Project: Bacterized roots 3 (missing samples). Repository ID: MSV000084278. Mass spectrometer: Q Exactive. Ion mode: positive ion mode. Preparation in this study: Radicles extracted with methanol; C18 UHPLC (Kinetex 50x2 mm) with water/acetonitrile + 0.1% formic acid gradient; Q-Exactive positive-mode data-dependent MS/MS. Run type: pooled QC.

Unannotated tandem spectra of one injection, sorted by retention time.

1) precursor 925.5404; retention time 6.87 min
mz,intensity
75.0257,11
77.0414,20
79.0206,11
83.0851,9
91.0568,100
93.0361,21
105.0724,31
114.0728,9
133.1031,10
147.1190,84
161.1350,9
169.0340,13
170.1353,15
171.0133,9
217.1969,11
229.0001,12
254.9615,25
254.9975,47
268.9767,46
270.9927,22
272.9717,10
274.9870,12
289.0011,9
339.0912,17
602.4833,9
629.2253,9
677.4813,16
699.3004,13

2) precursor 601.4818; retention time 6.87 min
mz,intensity
197.0102,17
198.9895,11
210.9892,2
213.0051,29
214.9843,42
217.0004,3
229.0000,100
230.9795,9
231.0158,3
232.9948,22
236.0208,2
238.0000,3
247.0104,31
248.9896,10
252.0156,5
267.0880,9
281.1036,11
283.0829,7
297.0984,6
299.0778,5
435.2747,3
601.4818,81

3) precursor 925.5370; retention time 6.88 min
mz,intensity
75.0258,11
77.0414,21
79.0208,8
83.0850,10
91.0568,100
93.0362,25
105.0724,36
114.0725,15
119.0880,9
133.1033,10
147.1190,88
161.1344,10
169.0337,13
170.1353,12
171.0128,11
217.1968,9
229.0000,8
254.9613,25
254.9975,35
268.9768,46
270.9928,19
289.0029,11
339.0915,16
602.4861,8
615.2101,8
629.2262,7
677.4821,15
699.3030,12

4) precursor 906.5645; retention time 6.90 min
mz,intensity
75.0256,2
77.0414,3
79.0206,2
91.0569,11
93.0361,4
105.0723,6
114.0720,2
129.1080,3
147.1189,13
213.0028,2
217.1977,3
254.9627,2
300.9495,3
314.9633,3
316.9434,5
330.9606,2
360.9161,3
376.9452,2
385.0421,4
401.0321,2
433.2926,2
569.2566,3
637.3573,4
639.3341,3
695.3464,5
765.4223,7
865.5233,2
906.5742,100

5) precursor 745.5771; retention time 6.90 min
mz,intensity
240.9819,68
254.9613,100
254.9975,69
256.9769,39
257.0127,8
258.9927,16
268.9767,52
270.9922,27
272.9716,23
273.0073,7
274.9873,30
289.0027,11
325.0753,46
327.0903,9
339.0535,8
339.0913,28
341.0737,8
341.1019,8
409.1686,27
411.1841,8
423.1841,13
425.2046,7
493.2632,12
495.2747,9
577.3568,12
661.4480,11
663.4646,11
677.4785,9

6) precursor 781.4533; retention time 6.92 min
mz,intensity
75.0259,14
77.0415,18
79.0207,12
83.0851,12
91.0568,99
93.0361,24
105.0724,38
114.0726,13
119.0877,8
133.1035,16
147.1190,100
170.1348,20
197.0104,9
213.0053,16
214.9845,16
217.1966,13
229.0000,60
230.0005,9
231.2129,8
247.0103,17
281.1026,7
433.2955,7
434.2965,13
555.2073,16
601.4818,13
602.4848,45
695.3486,7
765.4252,14

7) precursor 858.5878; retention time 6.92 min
mz,intensity
91.0567,17
147.1191,11
229.0003,14
254.9609,12
298.9320,10
300.9482,52
302.9636,22
314.9638,58
316.9438,100
316.9793,20
330.9587,53
334.9533,18
385.0415,33
387.0572,15
399.0570,20
401.0273,18
401.0750,13
415.0529,9
469.1344,18
471.1502,16
485.1740,9
555.2489,11
569.2595,19
601.4775,9
723.4258,15
737.4455,36
805.5445,49
807.5237,67

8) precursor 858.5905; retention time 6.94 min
mz,intensity
91.0569,16
147.1189,10
229.0002,15
298.9312,10
300.9482,64
302.9642,32
314.9638,54
316.9432,100
316.9794,27
330.9585,57
334.9535,17
385.0417,39
387.0580,24
399.0576,26
401.0298,21
401.0753,11
415.0501,11
469.1344,16
471.1528,12
485.1774,12
553.2264,11
555.2437,13
569.2612,26
601.4833,13
723.4343,15
737.4459,42
805.5458,51
807.5233,80

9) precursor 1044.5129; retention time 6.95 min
mz,intensity
77.0414,3
83.0854,3
91.0570,13
91.8704,2
93.0359,3
110.0418,2
147.1186,13
161.1344,4
203.9977,3
217.1959,3
229.0007,5
378.7853,3
380.9358,2
433.2960,13
433.7113,3
595.6684,3
622.7473,3
705.4570,4
957.9268,3
965.7649,3
1026.5233,3
1044.5159,100

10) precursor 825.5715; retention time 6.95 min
mz,intensity
91.0568,2
93.0360,1
147.1189,2
229.0000,2
240.9436,1
254.9617,2
254.9975,15
256.9759,1
257.0139,2
268.9764,11
270.9927,7
273.0095,1
289.0031,2
302.9438,1
317.9438,2
318.9411,3
331.9581,1
332.9572,2
339.0917,6
341.1075,2
355.0847,1
425.1972,2
473.1509,1
509.2950,2
739.4703,6
807.5637,2
809.5447,15
825.5687,100

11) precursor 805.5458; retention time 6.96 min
mz,intensity
91.0568,15
147.1189,5
298.9320,8
300.9483,55
302.9635,26
314.9638,48
316.9442,100
316.9803,25
330.9587,50
334.9537,23
385.0415,23
387.0583,15
399.0577,16
401.0287,13
401.0850,9
415.0520,6
469.1364,12
471.1509,10
485.1777,8
553.2281,7
555.2444,11
569.2603,7
637.3261,6
639.3393,6
653.3516,7
721.4118,6
723.4314,14
737.4464,14

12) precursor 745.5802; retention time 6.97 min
mz,intensity
240.9820,62
254.9612,100
254.9974,65
256.9767,39
257.0134,8
258.9924,13
268.9767,49
270.9922,26
272.9715,24
273.0071,6
274.9872,27
289.0027,12
325.0752,44
327.0905,9
339.0912,27
341.1064,8
409.1685,26
411.1841,10
423.1847,12
425.2050,9
493.2619,14
495.2791,10
577.3557,10
591.3698,7
593.3867,8
661.4482,15
663.4638,14
677.4785,10

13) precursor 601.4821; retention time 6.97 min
mz,intensity
197.0103,18
198.9896,12
210.9890,2
213.0052,30
214.9844,40
217.0008,3
229.0001,100
230.9796,10
231.0159,4
232.9949,23
236.0208,2
238.0005,3
247.0105,35
248.9899,10
252.0158,5
267.0883,10
281.1037,11
283.0830,7
297.0986,6
299.0776,4
435.2740,3
601.4819,88

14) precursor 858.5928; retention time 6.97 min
mz,intensity
91.0569,16
147.1193,9
229.0008,13
254.9605,11
300.9483,53
302.9641,25
314.9642,55
316.9433,100
316.9796,23
330.9589,58
334.9539,19
385.0415,41
387.0582,23
399.0569,22
401.0301,19
401.0756,10
415.0504,9
469.1348,22
471.1526,13
485.1729,15
555.2449,10
569.2582,22
601.4894,10
637.3212,9
723.4288,14
737.4455,39
805.5461,51
807.5233,72

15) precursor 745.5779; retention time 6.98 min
mz,intensity
240.9819,69
254.9612,100
254.9975,70
256.9767,41
257.0129,9
258.9922,15
268.9767,53
270.9924,31
272.9714,23
273.0071,6
274.9872,27
289.0028,11
325.0750,47
327.0918,8
339.0533,8
339.0913,29
341.0739,8
341.1031,8
409.1688,28
423.1835,9
425.2064,7
493.2606,16
495.2801,8
509.2922,6
577.3546,11
661.4479,10
663.4664,12
677.4816,9

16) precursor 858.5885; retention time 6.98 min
mz,intensity
91.0568,14
147.1190,10
229.0003,14
254.9611,10
298.9334,10
300.9484,54
302.9638,23
314.9640,52
316.9432,100
316.9796,27
330.9584,56
334.9531,17
385.0418,32
387.0576,19
399.0577,21
401.0288,18
401.0749,11
415.0520,8
469.1349,17
471.1492,12
485.1677,9
555.2473,9
569.2592,20
601.4827,9
723.4298,12
737.4451,33
805.5458,39
807.5236,68

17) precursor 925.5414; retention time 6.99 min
mz,intensity
75.0258,11
77.0415,24
79.0206,8
83.0853,11
91.0568,100
93.0361,26
95.0150,8
105.0725,32
114.0725,14
133.1034,11
147.1190,100
161.1343,11
169.0337,14
170.1348,19
171.0129,12
217.1969,14
229.0008,9
254.9613,24
254.9976,40
268.9769,42
270.9920,17
289.0031,8
339.0905,16
601.4859,10
602.4865,12
615.2058,11
677.4807,19
699.3052,17

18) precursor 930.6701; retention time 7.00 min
mz,intensity
75.0258,2
77.0417,2
79.0206,3
91.0568,12
93.0361,6
105.0723,6
112.9267,2
147.1190,12
228.9999,4
254.9619,4
300.9493,4
314.9639,6
315.3042,2
316.9437,7
316.9790,4
330.9596,5
387.0601,3
569.2591,4
601.4823,3
737.4476,5
741.5457,2
742.9856,2
805.5494,6
807.5192,6
836.2928,2
889.0490,2
889.5002,4
930.6759,100

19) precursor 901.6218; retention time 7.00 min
mz,intensity
91.0569,38
105.0727,14
133.1039,9
147.1190,42
170.1353,9
197.0101,9
213.0061,12
214.9851,23
217.1975,8
229.0000,65
230.0013,17
247.0103,20
254.9608,24
254.9991,12
267.0890,16
268.9777,14
281.1044,17
282.1060,11
283.0838,12
325.0768,14
326.0775,11
339.0929,11
433.2959,81
434.2974,100
510.2959,10
580.3730,20
635.3784,8
706.4659,10

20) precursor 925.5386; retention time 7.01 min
mz,intensity
75.0257,11
77.0414,23
79.0207,10
83.0853,11
91.0568,100
93.0361,24
105.0723,36
114.0725,15
119.0879,9
133.1030,8
147.1190,84
161.1345,12
169.0336,16
170.1346,20
171.0129,10
217.1969,10
229.0009,8
254.9615,19
254.9977,40
268.9765,33
270.9924,17
272.9724,8
339.0897,16
362.9315,8
602.4796,9
629.2278,10
677.4803,15
699.3063,15

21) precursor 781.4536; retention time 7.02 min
mz,intensity
75.0258,14
77.0415,25
79.0207,9
83.0851,12
91.0568,100
93.0361,24
105.0723,38
114.0726,12
119.0880,12
133.1033,21
147.1190,99
161.1348,10
165.1292,8
170.1348,18
197.0100,11
213.0051,22
214.9846,18
217.1968,12
229.0001,67
230.0000,10
247.0106,20
281.1036,9
434.2987,11
555.2081,16
601.4841,15
602.4843,48
695.3501,13
765.4214,19

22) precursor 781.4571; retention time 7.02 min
mz,intensity
75.0258,13
77.0415,21
79.0206,9
83.0851,13
91.0568,100
93.0361,25
105.0724,41
114.0725,16
119.0881,8
133.1034,15
147.1190,97
161.1340,8
170.1349,19
197.0104,9
213.0050,18
214.9842,16
217.1969,15
229.0000,65
230.0001,9
231.2126,7
232.9953,10
247.0101,21
434.2961,10
555.2079,13
601.4831,11
602.4843,41
695.3400,8
765.4220,14

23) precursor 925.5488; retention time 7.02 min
mz,intensity
75.0258,10
77.0415,22
79.0205,11
83.0852,14
91.0568,100
93.0361,26
105.0725,32
114.0726,15
119.0879,8
133.1035,9
147.1190,90
161.1345,9
165.1292,7
169.0338,12
170.1349,18
171.0128,11
217.1969,10
229.0001,8
254.9614,21
254.9977,35
268.9765,33
270.9925,20
289.0018,11
339.0911,15
602.4850,14
615.2120,7
677.4788,12
699.3046,17

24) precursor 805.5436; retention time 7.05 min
mz,intensity
91.0568,15
93.0361,7
147.1188,6
298.9338,7
300.9482,61
302.9636,28
314.9639,53
316.9442,100
316.9803,27
330.9585,54
334.9533,24
385.0417,28
387.0572,16
399.0573,18
401.0294,17
401.0853,10
415.0513,8
469.1351,15
471.1503,8
485.1748,10
553.2279,9
555.2418,10
569.2637,10
637.3218,8
639.3411,6
721.4153,6
723.4328,16
737.4464,16

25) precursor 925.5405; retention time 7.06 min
mz,intensity
75.0257,10
77.0414,25
79.0208,9
83.0852,10
91.0568,100
93.0361,28
105.0723,32
114.0727,15
119.0878,8
133.1033,13
147.1190,93
161.1348,10
169.0337,14
170.1346,17
171.0129,11
217.1968,12
228.9993,12
254.9610,20
254.9977,35
268.9770,33
270.9915,19
274.9872,8
289.0044,9
339.0910,12
602.4791,10
629.2244,8
677.4767,14
699.3016,15

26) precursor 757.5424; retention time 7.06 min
mz,intensity
81.0694,6
83.0851,4
95.0848,5
240.9450,4
252.9826,5
254.9614,46
254.9976,100
256.9770,17
257.0129,16
258.9560,7
268.9767,89
270.9925,49
272.9716,13
273.0075,8
274.9871,14
289.0024,20
339.0537,11
339.0908,65
341.0693,8
341.1067,19
355.0854,14
423.1843,43
425.2000,31
441.1947,6
491.2805,5
509.2930,60
741.5071,11
757.5324,8

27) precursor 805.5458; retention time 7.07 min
mz,intensity
91.0568,16
93.0361,5
147.1188,6
298.9325,8
300.9483,55
302.9637,28
314.9640,52
316.9432,100
316.9795,23
330.9589,51
334.9536,21
385.0421,28
387.0576,16
399.0573,17
401.0303,17
401.0757,7
415.0547,6
469.1350,15
471.1510,12
485.1753,10
553.2283,8
555.2450,11
569.2586,9
637.3210,7
639.3437,5
653.3530,6
723.4301,11
737.4443,13

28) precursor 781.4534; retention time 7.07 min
mz,intensity
75.0258,15
77.0414,22
79.0206,10
83.0852,11
91.0568,92
93.0361,26
105.0724,35
114.0725,14
119.0880,9
133.1033,16
147.1190,100
161.1350,7
170.1350,19
197.0098,10
213.0050,19
214.9844,16
217.1970,17
229.0000,67
230.0005,8
232.9947,9
247.0107,22
281.1041,10
434.2973,12
555.2071,14
601.4822,10
602.4847,42
695.3449,11
765.4234,13

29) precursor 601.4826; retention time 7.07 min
mz,intensity
197.0102,18
198.9896,11
210.9896,2
213.0051,31
214.9844,43
217.0002,3
229.0000,100
230.9796,9
231.0165,4
232.9948,23
236.0212,2
238.0000,3
247.0105,33
248.9898,11
252.0156,6
267.0880,10
281.1036,11
283.0832,8
297.0988,6
299.0777,5
435.2734,2
601.4813,89

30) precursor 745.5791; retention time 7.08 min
mz,intensity
240.9819,65
254.9613,100
254.9975,66
256.9769,37
257.0118,7
258.9926,12
268.9766,45
270.9924,27
272.9715,23
274.9873,24
289.0027,9
325.0753,38
327.0920,9
339.0536,7
339.0914,27
341.1071,7
409.1690,23
411.1835,7
423.1855,10
425.2027,8
493.2614,12
495.2785,7
509.2944,6
577.3544,10
593.3906,6
661.4482,12
663.4646,13
677.4791,7
